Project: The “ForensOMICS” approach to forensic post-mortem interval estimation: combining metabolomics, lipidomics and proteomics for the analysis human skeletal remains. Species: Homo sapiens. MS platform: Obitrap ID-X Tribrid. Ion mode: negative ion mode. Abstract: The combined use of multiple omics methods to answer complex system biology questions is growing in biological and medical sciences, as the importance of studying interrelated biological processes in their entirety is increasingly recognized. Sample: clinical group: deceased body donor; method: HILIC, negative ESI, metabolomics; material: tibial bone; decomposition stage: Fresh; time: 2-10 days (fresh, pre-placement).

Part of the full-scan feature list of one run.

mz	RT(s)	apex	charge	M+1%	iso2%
361.144	112	3.2e4	-	-	-
846.732	112	2.9e4	-	-	-
441.250	113	8.3e4	-	-	-
379.187	113	8.0e4	-	-	-
413.275	113	3.1e4	-	-	-
778.746	113	3.0e4	-	-	-
415.290	114	4.3e4	-	-	-
410.147	114	4.2e4	-	-	-
417.217	114	2.9e4	-	-	-
597.131	114	6.3e4	-	-	-
697.067	114	3.6e4	-	-	-
613.105	115	8.1e4	1	30	-
741.585	115	7.2e4	1	53	-
361.164	115	7.0e4	-	-	-
681.092	115	6.8e4	-	-	-
594.362	115	6.4e4	1	46	-
527.268	115	5.9e4	1	40	34
749.079	115	3.8e4	-	-	-
629.079	115	3.7e4	-	-	-
665.119	115	3.7e4	-	-	-
455.200	115	3.6e4	-	-	-
699.539	115	3.3e4	1	58	-
591.460	115	3.3e4	1	49	-
447.062	115	1.4e5	1	37	26
477.131	115	1.3e5	-	-	-
657.456	115	1.1e5	1	40	-
529.144	115	9.5e4	-	-	-
545.118	115	9.2e4	-	-	-
627.500	115	6.2e4	1	49	-
433.010	115	5.7e4	1	27	-
462.160	115	5.5e4	-	-	-
765.585	115	5.3e4	-	-	-
651.373	115	5.1e4	-	-	-
561.091	115	5.0e4	-	-	-
771.542	115	5.0e4	1	63	-
980.975	115	4.6e4	-	-	-
624.319	115	4.5e4	1	52	-
511.078	115	4.4e4	-	-	-
615.460	115	4.2e4	-	-	-
619.365	115	3.1e4	-	-	-
377.139	115	3.1e4	-	-	-
765.053	115	3.0e4	-	-	-
623.472	115	3.0e4	-	-	-
371.064	116	1.1e5	1	31	-
367.214	116	1.0e5	1	26	-
359.185	116	6.7e4	-	-	-
481.363	116	3.9e4	-	-	-
445.130	116	3.9e4	-	-	-
481.200	117	4.5e4	-	-	-
375.022	117	3.5e4	-	-	-
411.240	117	7.8e4	1	27	-
507.271	117	5.5e4	-	-	-
423.236	117	3.0e4	-	-	-
373.201	118	7.2e4	1	17	-
618.360	118	5.6e4	-	-	-
499.292	118	4.2e4	-	-	-
752.576	118	3.1e4	-	-	-
455.266	118	6.8e4	1	22	-
554.331	118	4.6e4	-	-	-
785.558	118	4.4e4	1	60	-
652.504	118	3.3e4	-	-	-
507.028	118	3.3e4	-	-	-
665.389	118	3.2e4	-	-	-
387.284	119	1.0e5	-	-	-
559.133	119	6.2e4	-	-	-
491.147	119	6.0e4	-	-	-
421.028	119	5.6e4	1	21	-
524.249	119	4.0e4	-	-	-
459.147	119	3.6e4	-	-	-
638.335	119	3.5e4	1	42	-
604.350	119	3.3e4	-	-	-
695.108	119	2.9e4	-	-	-
452.276	119	1.4e5	1	34	-
671.472	119	1.2e5	1	55	13
423.159	119	1.1e5	1	23	-
475.173	119	1.1e5	1	29	-
367.229	119	1.0e5	1	30	10
582.338	119	9.4e4	-	-	-
353.214	119	9.1e4	-	-	-
543.160	119	6.1e4	-	-	-
497.026	119	4.6e4	-	-	-
751.573	119	4.2e4	-	-	-
679.404	119	3.4e4	1	37	-
543.318	119	3.3e4	-	-	-
553.329	120	1.1e5	-	-	-
417.208	120	5.4e4	-	-	-
627.121	120	5.0e4	-	-	-
437.165	120	4.6e4	-	-	-
456.342	120	4.3e4	-	-	-
485.067	120	4.1e4	-	-	-
521.080	121	8.0e4	1	41	28
611.147	121	3.6e4	-	-	-
381.229	121	1.2e5	1	18	-
637.488	121	5.9e4	-	-	-
478.292	122	1.1e5	1	34	-
381.245	122	7.5e4	1	23	-
585.096	122	7.3e4	1	51	30
388.250	122	5.2e4	-	-	-
509.098	122	4.6e4	1	50	-
445.082	122	3.9e4	1	40	-
651.501	122	7.5e4	-	-	-
510.982	122	5.1e4	-	-	-
480.272	122	4.6e4	-	-	-
889.240	122	4.5e4	-	-	-
413.252	122	4.3e4	1	44	55
909.209	122	3.2e4	-	-	-
463.093	122	3.1e4	-	-	-
875.225	122	3.0e4	-	-	-
354.217	122	2.9e4	-	-	-
728.986	123	1.2e5	-	-	-
682.996	123	8.4e4	1	18	-
604.980	123	4.9e4	-	-	-
631.999	124	1.3e5	1	19	-
425.255	124	6.5e4	1	29	-
772.416	124	4.4e4	1	69	-
581.047	124	3.6e4	-	-	-
920.642	124	3.5e4	-	-	-
658.331	124	3.4e4	-	-	-
483.271	124	3.1e4	-	-	-
597.302	124	1.2e5	1	37	-
524.998	124	5.1e4	-	-	-
723.466	124	3.2e4	-	-	-
529.372	125	8.5e4	-	-	-
743.491	125	4.0e4	-	-	-
469.281	125	3.7e4	-	-	-
654.020	125	3.1e4	-	-	-
718.391	125	3.0e4	-	-	-
1066.992	125	1.4e5	-	-	-
433.278	125	9.0e4	1	20	-
506.287	125	6.4e4	1	26	-
463.341	125	5.6e4	-	-	-
805.553	125	5.6e4	1	44	-
919.640	125	5.1e4	-	-	-
727.497	125	5.0e4	-	-	-
562.312	125	3.8e4	-	-	-
509.286	126	6.9e4	1	28	-
642.004	126	6.5e4	-	-	-
363.219	126	6.0e4	-	-	-
579.008	126	5.0e4	-	-	-
711.465	126	3.6e4	-	-	-
613.109	127	2.9e4	-	-	-
395.197	127	2.9e4	-	-	-
713.474	127	4.4e4	-	-	-
1067.996	127	3.3e4	-	-	-
522.281	128	7.4e4	1	39	-
417.284	128	6.8e4	-	-	-
536.821	128	3.2e4	-	-	-
482.292	128	3.0e4	-	-	-
512.297	128	1.4e5	1	33	-
542.838	128	4.6e4	-	-	-
467.300	128	4.4e4	-	-	-
794.978	129	7.9e4	1	32	-
827.449	129	4.5e4	-	-	-
458.877	129	3.7e4	-	-	-
629.515	129	3.5e4	1	46	-
553.372	129	3.1e4	1	47	-
481.351	130	1.3e5	1	29	15
373.043	130	1.3e5	1	28	21
662.990	130	1.1e5	1	16	-
415.316	130	8.0e4	1	20	-
412.121	130	5.8e4	-	-	-
649.011	130	5.5e4	-	-	-
748.988	130	4.8e4	-	-	-
391.223	130	4.4e4	-	-	-
670.972	130	3.2e4	-	-	-
727.101	130	2.9e4	-	-	-
495.046	130	2.9e4	-	-	-
697.991	130	7.1e4	-	-	-
659.115	130	6.1e4	1	52	39
560.346	130	4.4e4	-	-	-
751.497	130	3.0e4	-	-	-
579.387	131	5.0e4	-	-	-
583.117	131	4.7e4	1	46	30
416.336	131	3.7e4	-	-	-
417.239	131	3.5e4	-	-	-
444.354	131	3.0e4	-	-	-
606.299	131	2.9e4	-	-	-
500.276	132	6.8e4	1	39	-
511.361	132	4.4e4	-	-	-
811.453	132	3.0e4	-	-	-
669.398	132	3.0e4	1	51	-
465.320	133	5.0e4	-	-	-
541.372	133	2.9e4	-	-	-
700.302	133	4.4e4	1	35	-
632.315	134	1.1e5	1	26	-
559.344	134	9.4e4	-	-	-
443.351	134	8.1e4	-	-	-
555.388	134	4.8e4	1	45	-
684.337	134	3.9e4	-	-	-
395.242	134	3.8e4	-	-	-
407.242	134	6.8e4	1	23	-
666.981	134	6.6e4	-	-	-
747.987	135	3.3e4	-	-	-
712.987	135	3.1e4	-	-	-
567.388	135	3.0e4	-	-	-
768.289	135	2.9e4	-	-	-
520.847	135	2.9e4	-	-	-
526.312	135	1.4e5	1	26	-
476.276	135	1.1e5	1	31	-
731.997	135	5.5e4	-	-	-
